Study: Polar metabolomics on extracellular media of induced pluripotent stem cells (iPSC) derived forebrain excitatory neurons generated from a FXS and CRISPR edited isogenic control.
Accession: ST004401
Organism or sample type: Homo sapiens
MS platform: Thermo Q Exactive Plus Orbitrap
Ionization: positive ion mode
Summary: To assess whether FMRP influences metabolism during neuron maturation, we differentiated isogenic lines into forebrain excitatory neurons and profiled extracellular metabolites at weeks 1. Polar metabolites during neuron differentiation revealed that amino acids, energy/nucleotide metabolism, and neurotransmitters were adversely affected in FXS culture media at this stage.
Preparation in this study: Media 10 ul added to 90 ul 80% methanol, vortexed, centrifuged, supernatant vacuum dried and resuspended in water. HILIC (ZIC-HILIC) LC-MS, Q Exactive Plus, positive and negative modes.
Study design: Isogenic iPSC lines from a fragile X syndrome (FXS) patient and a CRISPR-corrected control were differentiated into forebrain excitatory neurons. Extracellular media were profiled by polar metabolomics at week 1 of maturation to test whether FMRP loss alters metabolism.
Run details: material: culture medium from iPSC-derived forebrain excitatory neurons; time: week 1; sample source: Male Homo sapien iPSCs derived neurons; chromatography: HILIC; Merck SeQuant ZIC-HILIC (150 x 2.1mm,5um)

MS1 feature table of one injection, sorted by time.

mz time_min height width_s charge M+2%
140.082 0.05 4.7e5 122 - -
158.118 0.05 4.0e5 113 - -
163.098 0.05 3.0e5 121 - -
206.092 0.12 3.2e4 13 - -
180.129 0.20 3.2e4 10 - -
252.025 0.20 2.9e4 13 - -
130.098 0.24 1.0e5 108 - -
126.074 0.24 4.3e4 45 - -
71.061 0.24 4.1e4 9 - -
171.076 0.24 3.3e4 25 - -
109.040 0.24 3.1e4 52 - -
227.117 0.24 3.0e4 9 - -
326.280 0.24 2.7e4 9 - -
145.108 0.24 2.6e4 16 - -
161.128 0.27 4.7e4 17 - -
208.133 0.27 3.7e4 9 - -
244.098 0.27 3.3e4 12 - -
152.093 0.27 2.9e4 15 - -
187.144 0.29 5.3e4 31 - -
114.075 0.29 3.0e4 13 - -
196.133 0.29 2.8e4 10 - -
84.064 0.32 4.0e4 39 - -
84.056 0.34 9.6e4 121 - -
194.104 0.34 3.7e4 7 - -
228.196 0.34 3.2e4 20 - -
134.071 0.37 2.4e5 121 - -
150.103 0.37 1.8e5 121 - -
151.087 0.37 1.2e5 121 - -
178.086 0.37 3.9e4 16 - -
174.103 0.37 3.6e4 13 - -
186.087 0.39 3.3e4 13 - -
135.055 0.39 3.2e4 32 - -
160.076 0.39 3.1e4 28 - -
169.142 0.39 3.1e4 32 - -
277.095 0.39 2.9e4 16 - -
178.131 0.39 2.5e4 10 - -
184.133 0.39 2.5e4 9 - -
112.059 0.41 3.9e4 17 - -
123.075 0.41 3.7e4 7 - -
207.113 0.41 3.6e4 7 - -
